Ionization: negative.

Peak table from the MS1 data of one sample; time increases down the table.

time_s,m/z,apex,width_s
603,145.937,2.1e1,6
603,175.860,5.1e0,4
604,531.291,3.0e1,7
604,134.896,1.3e1,8
604,721.380,4.6e1,3
604,172.868,1.1e1,6
604,816.491,7.7e0,5
605,206.980,2.7e1,7
605,142.946,7.1e0,2
605,217.871,1.2e1,3
607,199.852,1.1e1,4
607,183.023,1.4e1,6
607,118.997,8.1e0,4
608,102.953,3.0e1,13
608,103.923,1.5e1,8
608,262.872,1.1e1,5
608,112.989,9.3e0,3
608,467.781,5.1e0,3
609,675.367,6.6e1,12
609,117.933,3.8e1,13
609,485.276,3.5e1,5
609,146.942,2.1e1,5
609,112.986,1.0e1,8
609,143.995,6.1e0,10
610,144.926,3.1e1,3
610,130.896,5.1e0,6
611,352.863,1.2e1,4
611,206.977,3.4e1,7
611,127.938,1.1e1,5
611,816.485,6.0e0,4
611,189.868,5.5e0,5
611,176.858,5.1e0,4
612,190.927,7.1e0,5
613,187.857,1.1e1,9
613,135.902,6.2e0,4
613,531.287,3.7e1,4
613,114.938,2.2e1,16
614,721.379,2.9e1,9
614,162.989,1.8e1,14
614,101.939,1.6e1,5
614,125.878,1.2e1,7
614,199.856,1.8e1,4
615,249.191,2.3e1,7
615,189.881,6.3e0,5
615,469.793,5.1e0,5
615,118.998,1.1e1,9
615,136.894,7.1e0,4
616,117.932,3.7e1,83
616,272.801,1.4e1,3
616,816.532,8.1e0,3
616,173.935,5.1e0,4
617,485.282,3.9e1,11
617,134.992,1.4e1,11
617,102.953,3.7e1,6
617,187.978,9.5e0,6
618,113.932,6.1e0,5
619,145.934,2.2e1,13
619,143.992,6.1e0,4
619,104.930,5.7e0,8
619,144.929,3.5e1,28
619,815.505,1.2e1,5
619,352.860,7.4e0,6
619,584.210,7.4e0,4
619,162.926,5.1e0,5
620,368.982,8.1e0,5
620,101.943,1.4e1,6
620,173.876,1.4e1,3
621,705.446,7.1e0,3
621,272.797,1.1e1,5
621,316.880,5.1e0,3
622,183.016,1.1e1,3
622,125.931,3.1e1,4
622,677.349,8.1e0,6
622,128.932,5.1e0,7
622,175.871,5.1e0,4
623,162.984,1.6e1,4
623,110.954,8.1e0,4
624,125.934,3.1e1,19
624,174.879,2.4e1,6
624,200.855,9.1e0,5
624,144.928,4.2e1,17
625,173.875,2.6e1,5
625,103.925,1.7e1,17
625,217.865,1.0e1,4
626,136.901,8.1e0,7
626,162.989,1.7e1,3
627,649.316,4.8e0,3
627,134.895,1.5e1,3
627,378.776,8.1e0,4
628,199.852,1.8e1,5
629,103.922,1.6e1,3
629,722.366,1.4e1,4
629,112.990,1.3e1,13
629,187.858,1.0e1,2
630,206.976,3.2e1,8
630,162.987,1.7e1,3
630,200.860,1.0e1,4
631,100.936,5.4e1,57
631,675.371,5.5e1,6
631,101.939,1.9e1,9
632,127.879,7.4e0,4
632,677.395,7.1e0,6
632,169.886,5.3e0,4
633,146.946,1.6e1,4
633,172.862,9.3e0,5
633,125.876,7.1e0,4
633,109.948,5.1e0,7
633,129.887,5.1e0,6
633,126.939,4.6e0,3
634,146.937,1.3e1,6
634,103.924,1.4e1,9
634,187.982,8.5e0,5
634,649.319,6.8e0,3
635,183.021,1.3e1,5
635,127.929,8.1e0,3
635,287.790,8.1e0,9
635,418.977,2.3e1,5
636,114.937,1.9e1,4
636,173.876,1.5e1,3
636,134.896,1.3e1,5
636,174.876,1.8e1,13
637,235.927,5.2e0,4
638,143.994,9.9e0,6
638,352.862,9.1e0,6
638,168.992,6.7e0,18
638,352.871,5.2e0,5
639,206.980,2.2e1,5
639,118.928,1.3e1,5
639,145.936,2.1e1,7
639,146.941,1.8e1,6
639,172.872,1.4e1,5
639,469.785,6.1e0,6
640,705.473,7.7e0,4
640,162.991,1.6e1,5
640,816.517,1.1e1,4
641,112.990,1.0e1,5
641,815.492,1.6e1,3
642,114.940,1.4e1,6
642,136.898,5.1e0,5
643,144.930,2.5e1,3
644,134.901,1.5e1,7
644,190.934,1.4e1,5
645,102.952,3.3e1,5
645,134.896,1.8e1,9
645,135.910,1.3e1,6
645,127.932,7.1e0,5
646,172.871,1.3e1,11
646,187.857,1.2e1,4
646,128.937,5.1e0,5
647,134.993,1.4e1,7
647,178.983,1.2e1,5
647,171.930,7.9e0,3
647,218.993,6.1e0,4
648,112.990,9.1e0,5
648,189.871,7.1e0,5
648,125.878,9.1e0,9
649,144.928,3.1e1,7
649,145.931,1.6e1,5
649,173.878,2.0e1,6
649,110.953,6.5e0,4
650,100.936,5.3e1,17
650,418.981,2.3e1,9
650,187.852,9.8e0,5
651,169.875,5.1e0,5
651,418.968,2.2e1,4
651,103.923,1.8e1,19
652,815.491,1.5e1,6
652,136.895,1.2e1,4
652,118.941,1.2e1,4
653,146.944,1.9e1,4
653,199.859,1.7e1,5
654,187.977,1.2e1,3
654,707.463,1.0e1,4
654,174.874,1.7e1,9
655,206.980,2.8e1,13
655,113.928,8.1e0,5
656,206.974,2.2e1,5
656,128.935,7.1e0,5
656,378.779,6.1e0,5
656,126.931,6.1e0,5
657,101.936,1.7e1,4
657,112.989,1.1e1,12
658,199.861,1.6e1,5
658,173.935,1.1e1,3
658,119.001,9.1e0,3
658,110.955,7.1e0,4
659,741.473,8.1e0,3
660,146.945,1.7e1,4
660,134.989,1.3e1,6
660,135.902,1.0e1,6
660,198.869,8.1e0,3
660,262.854,8.1e0,5
660,144.929,3.4e1,7
661,125.933,4.4e1,30
661,118.994,1.2e1,6
661,368.981,7.1e0,4
662,114.939,2.0e1,11
662,125.879,7.2e0,4
662,198.865,5.1e0,4
663,705.447,9.1e0,6
663,173.878,1.5e1,4
664,118.932,1.5e1,9
664,199.856,2.0e1,4
664,352.858,6.1e0,4
665,135.902,6.1e0,3
665,225.909,4.1e0,4
665,134.899,1.7e1,12
665,146.944,1.5e1,4
666,134.991,8.3e0,2
667,137.015,3.6e1,3
667,102.950,3.5e1,21
667,187.859,1.3e1,7
667,155.870,6.1e0,6
669,206.975,2.6e1,5
670,173.875,2.2e1,4
670,101.935,1.9e1,6
671,100.935,6.4e1,16
671,192.940,5.0e0,4
671,145.930,1.7e1,5
672,173.932,7.1e0,2
672,144.927,4.1e1,47
673,485.291,1.3e1,6
673,183.011,7.3e0,5
673,146.946,2.4e1,4
673,145.933,1.5e1,5
674,199.857,2.3e1,3
674,112.986,1.1e1,3
674,125.932,3.9e1,20
674,114.940,1.9e1,17
674,707.465,1.2e1,5
675,178.981,1.2e1,11
675,815.514,2.4e1,4
675,188.862,5.1e0,6
676,297.159,1.4e1,4
676,206.979,3.0e1,9
676,273.805,4.1e0,5
677,125.882,7.1e0,5
677,173.875,2.1e1,4
678,187.984,8.5e0,3
678,102.953,4.0e1,6
678,199.853,2.0e1,9
678,126.945,8.1e0,6
679,146.942,2.1e1,6
679,128.932,6.1e0,5
680,176.864,7.1e0,5
680,134.896,1.8e1,7
680,103.926,1.2e1,7
680,734.567,4.1e0,4
681,174.871,2.2e1,4
681,206.978,2.3e1,4
681,707.453,1.1e1,6
681,113.930,1.1e1,8
682,112.983,8.6e0,4
683,297.158,2.2e1,7
683,173.879,1.9e1,8
684,134.902,1.4e1,12
684,134.990,1.3e1,8
684,485.282,1.3e1,6
684,112.990,1.0e1,8
684,126.932,6.1e0,5
684,418.983,6.1e0,5
685,200.864,1.6e1,5
685,134.899,1.6e1,4
685,815.496,2.3e1,10
685,146.938,1.3e1,5
685,114.935,1.2e1,5
685,110.952,5.1e0,4
686,145.936,1.6e1,3
686,146.944,1.3e1,4
686,178.988,1.1e1,4
687,190.931,9.9e0,8
688,103.928,1.4e1,4
688,118.933,1.2e1,8
688,476.184,6.7e0,3
689,101.941,1.6e1,6
689,262.864,6.1e0,4
689,162.987,1.5e1,4
690,290.803,6.1e0,3
690,418.984,5.1e0,4
691,128.929,1.0e1,5
691,505.267,1.1e1,4
692,559.329,1.0e1,4
692,135.898,6.1e0,8
692,146.937,1.3e1,4
693,265.154,4.2e1,14
693,145.933,1.6e1,8
693,187.980,7.1e0,4
694,117.933,3.1e1,7
694,272.793,1.2e1,5
694,103.922,1.2e1,6
694,262.860,1.1e1,7
694,287.783,7.1e0,4
694,699.391,6.1e0,4
694,162.984,1.7e1,4
695,112.991,9.9e0,7
695,190.929,9.1e0,7
695,142.942,5.7e0,7
695,618.975,5.1e0,3
696,815.521,2.6e1,5
696,134.899,2.1e1,10
696,705.452,1.6e1,12
696,174.872,1.4e1,4
697,183.017,8.1e0,3
698,137.012,3.6e1,51
698,485.292,1.4e1,2
698,136.897,8.1e0,4
699,174.875,1.6e1,4
699,218.870,9.1e0,5
700,135.900,8.1e0,5
701,154.937,5.1e0,4
701,160.903,5.1e0,5
701,206.977,2.4e1,14
701,112.986,7.1e0,3
702,101.932,1.2e1,5
702,815.517,3.4e1,5
702,272.795,1.4e1,5
702,101.955,5.1e0,5
703,265.149,3.5e1,5
703,145.934,1.7e1,6
703,102.951,2.9e1,14
703,134.989,1.2e1,7
703,217.862,7.1e0,7
704,200.866,1.8e1,3
704,112.991,1.2e1,4
704,685.484,1.1e1,2
704,171.930,6.1e0,3
704,134.896,1.7e1,6
704,109.941,5.1e0,4
705,172.867,1.2e1,3
705,297.161,2.5e1,13
705,816.499,1.4e1,6
706,311.175,9.1e0,4
706,262.860,7.7e0,4
706,117.932,3.8e1,15
706,705.465,2.3e1,9
707,125.872,5.1e0,3
707,173.932,6.8e0,12
708,113.929,1.0e1,5
708,126.934,8.8e0,7
708,178.983,1.5e1,3
708,135.907,6.1e0,5
709,136.899,1.2e1,3
709,171.950,6.6e0,5
709,128.935,6.1e0,3
710,112.985,9.1e0,4
710,265.155,3.0e1,14
710,146.939,2.0e1,5
710,217.876,9.1e0,4
711,173.876,1.3e1,5
711,187.856,1.2e1,5
711,183.018,9.1e0,3
711,741.466,2.0e1,9
711,162.986,1.5e1,11
712,216.863,1.4e1,7
712,145.931,1.3e1,3
712,200.864,1.2e1,5
713,171.936,9.1e0,3
713,206.981,2.6e1,6
713,145.939,1.5e1,4
713,134.993,1.3e1,5
714,134.896,2.1e1,11
714,183.017,1.3e1,10
714,187.988,7.1e0,3
714,486.294,6.1e0,5
715,143.991,7.1e0,4
715,114.939,2.5e1,7
715,136.896,9.2e0,4
716,102.946,2.3e1,6
717,206.979,2.1e1,3
717,172.872,1.5e1,3
717,187.859,9.1e0,5
718,265.153,1.0e1,4
718,125.931,4.2e1,32
718,101.940,1.5e1,4
718,112.992,1.2e1,5
718,118.996,6.8e0,3
719,144.928,2.7e1,5
719,173.879,1.4e1,5
719,113.932,9.1e0,4
720,707.467,1.8e1,4
721,117.928,2.4e1,4
721,368.976,9.1e0,3
722,176.859,7.4e0,4
723,137.013,3.1e1,37
723,816.514,1.9e1,4
723,206.979,1.7e1,5
723,486.300,1.1e1,2
723,112.988,9.1e0,6
723,190.934,8.7e0,4
723,705.454,2.2e1,7
723,468.971,5.1e0,7
724,218.868,6.1e0,4
724,109.949,5.0e0,4
724,117.933,3.3e1,15
724,171.881,5.4e0,6
725,741.491,2.6e1,5
725,199.857,2.1e1,6
725,127.875,5.1e0,4
725,184.862,5.1e0,4
726,103.921,8.9e0,5
